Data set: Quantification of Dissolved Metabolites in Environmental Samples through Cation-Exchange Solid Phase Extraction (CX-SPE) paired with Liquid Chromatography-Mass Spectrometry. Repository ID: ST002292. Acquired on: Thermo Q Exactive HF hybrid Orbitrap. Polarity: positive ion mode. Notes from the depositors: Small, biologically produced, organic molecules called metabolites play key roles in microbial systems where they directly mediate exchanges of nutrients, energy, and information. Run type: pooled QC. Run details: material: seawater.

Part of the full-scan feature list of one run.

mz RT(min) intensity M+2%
273.090 4.95 1.9e5 -
268.104 4.96 5.3e5 -
130.159 5.01 2.5e5 -
140.082 5.04 1.3e5 -
122.072 5.04 1.3e5 -
92.038 5.07 2.4e6 -
81.045 5.07 2.0e5 -
96.045 5.09 6.4e6 -
97.048 5.10 3.7e5 -
60.045 5.12 4.0e5 -
136.062 5.15 2.3e6 -
60.045 5.16 3.9e5 -
444.380 5.16 1.6e5 -
72.082 5.21 3.5e5 -
313.176 5.24 1.2e5 -
530.144 5.33 1.5e5 -
228.123 5.38 1.3e5 -
180.109 5.42 6.4e5 -
257.154 5.42 5.2e5 -
276.196 5.44 2.2e5 -
404.033 5.44 1.4e5 -
250.988 5.47 1.8e6 -
117.114 5.47 8.7e5 -
107.967 5.47 4.5e5 -
319.055 5.47 3.7e5 -
383.218 5.47 3.3e5 -
265.004 5.47 1.6e5 -
239.139 5.49 1.5e5 -
105.045 5.49 1.3e5 -
91.030 5.50 3.0e5 -
120.081 5.53 3.1e5 -
166.087 5.55 3.8e5 -
73.077 5.66 1.4e6 -
101.071 5.66 1.0e6 -
98.072 5.66 7.4e5 -
125.083 5.66 4.2e5 -
114.092 5.66 2.5e5 -
87.092 5.66 2.2e5 -
81.045 5.66 2.1e5 -
140.082 5.66 1.9e5 -
122.072 5.66 1.8e5 -
136.087 5.66 1.7e5 -
154.098 5.66 1.5e5 -
115.087 5.66 1.2e5 -
72.082 5.75 3.8e5 -
100.076 5.81 1.9e5 -
105.045 5.81 1.3e5 -
367.095 5.83 7.5e6 -
400.245 5.83 1.9e5 -
97.085 5.86 2.6e5 -
213.095 5.86 1.4e5 -
72.082 5.89 3.4e5 -
60.045 5.91 3.8e5 -
91.030 5.95 2.8e5 -
85.077 6.00 5.2e5 -
141.074 6.04 1.9e7 2
199.127 6.04 1.6e6 -
100.076 6.04 1.8e5 -
142.080 6.06 5.8e6 1
126.067 6.08 1.6e6 -
138.055 6.08 3.9e5 -
184.120 6.08 2.2e5 -
200.134 6.09 4.4e5 -
97.085 6.09 3.4e5 -
60.045 6.31 3.8e5 -
81.045 6.37 1.9e5 -
88.076 6.39 2.6e5 -
218.139 6.42 1.1e6 -
60.045 6.42 3.9e5 -
61.040 6.42 1.8e5 -
213.095 6.42 1.5e5 -
91.030 6.58 2.6e5 -
213.095 6.61 1.7e5 -
139.050 6.61 1.3e5 -
91.030 6.72 2.7e5 -
87.092 6.76 6.4e5 -
73.077 6.76 6.2e5 -
101.072 6.76 6.1e5 -
126.103 6.78 2.9e5 -
141.074 6.78 1.9e5 -
274.274 6.78 1.8e5 -
412.391 6.78 1.2e5 -
122.072 6.78 1.2e5 -
225.208 6.84 1.7e5 -
423.184 6.86 6.1e5 -
137.046 6.87 1.6e6 -
318.124 6.87 1.7e5 -
245.981 6.87 1.6e5 -
457.069 6.87 1.4e5 -
213.095 6.92 1.6e5 -
102.092 6.97 2.5e5 -
132.102 6.98 3.5e5 -
60.045 7.00 4.8e5 -
72.082 7.00 4.0e5 -
96.064 7.00 2.1e5 -
75.056 7.01 2.5e5 -
118.123 7.04 1.7e5 -
144.102 7.09 8.4e5 -
100.076 7.09 2.0e5 -
96.064 7.09 1.9e5 -
60.045 7.22 5.4e5 -
87.092 7.23 4.5e5 -
412.391 7.23 2.2e5 -
141.074 7.23 1.4e5 -
76.076 7.26 2.4e6 -
127.073 7.28 1.6e6 -
60.045 7.28 5.1e5 -
96.064 7.28 2.1e5 -
104.071 7.29 3.8e5 -
104.071 7.34 3.8e5 -
117.049 7.37 6.1e5 -
412.391 7.37 1.8e5 -
112.051 7.39 1.5e6 -
104.071 7.46 3.6e5 -
130.087 7.46 1.9e5 -
60.045 7.51 6.7e5 -
87.092 7.56 4.0e6 -
111.092 7.56 2.7e6 -
97.077 7.56 2.1e6 -
73.077 7.56 1.7e6 -
101.072 7.56 1.5e6 -
98.072 7.56 1.3e6 -
124.087 7.56 1.2e6 -
113.108 7.56 1.1e6 -
141.074 7.56 8.9e5 -
99.092 7.56 7.7e5 -
109.077 7.56 7.4e5 -
110.072 7.56 6.5e5 -
129.103 7.56 6.1e5 -
85.077 7.56 5.7e5 -
115.087 7.56 5.7e5 -
154.098 7.56 4.4e5 -
140.082 7.56 4.0e5 -
122.072 7.56 3.7e5 -
412.391 7.56 3.6e5 -
138.103 7.56 3.5e5 -
136.087 7.56 3.4e5 -
168.114 7.56 3.4e5 -
103.087 7.56 3.1e5 -
127.087 7.56 2.9e5 -
151.098 7.56 2.8e5 -
125.108 7.56 2.6e5 -
165.114 7.56 2.5e5 -
150.103 7.56 2.4e5 -
163.098 7.56 2.4e5 -
102.067 7.56 2.4e5 -
100.088 7.56 2.3e5 -
126.067 7.56 2.2e5 -
142.098 7.56 2.1e5 -
145.097 7.56 1.9e5 -
143.118 7.56 1.7e5 -
117.103 7.56 1.7e5 -
187.127 7.56 1.7e5 -
89.072 7.56 1.7e5 -
117.066 7.56 1.7e5 -
139.098 7.56 1.6e5 -
139.087 7.56 1.6e5 -
131.082 7.56 1.6e5 -
143.082 7.56 1.5e5 -
167.093 7.56 1.4e5 -
170.093 7.56 1.4e5 -
178.109 7.56 1.4e5 -
157.098 7.56 1.4e5 -
170.129 7.56 1.4e5 -
149.083 7.56 1.4e5 -
114.067 7.56 1.3e5 -
141.066 7.56 1.3e5 -
148.087 7.56 1.3e5 -
152.082 7.56 1.3e5 -
84.056 7.56 1.2e5 -
195.124 7.56 1.2e5 -
60.058 7.57 3.6e5 -
88.076 7.59 2.6e5 -
181.012 7.60 4.2e7 -
179.005 7.60 3.5e6 -
180.009 7.60 9.1e5 -
213.124 7.60 7.2e5 -
239.065 7.60 5.7e5 -
213.095 7.60 2.0e5 -
656.254 7.62 1.7e5 -
90.092 7.65 4.9e5 -
124.087 7.68 5.5e5 -
172.116 7.68 1.9e5 -
60.045 7.70 7.1e5 -
204.124 7.74 2.8e6 1
123.097 7.74 1.7e5 -
188.071 7.76 1.9e5 -
205.098 7.76 1.4e5 -
118.087 7.78 1.0e7 -
124.100 7.78 6.7e6 -
176.140 7.78 4.9e5 -
182.154 7.78 3.2e5 -
578.276 7.87 1.3e5 -
230.049 7.90 1.7e5 -
339.622 7.90 1.7e5 -
231.134 7.92 2.3e5 -
102.092 7.96 2.4e5 -
100.113 7.96 2.2e5 -
137.046 8.04 3.1e5 -
87.092 8.07 8.1e6 -
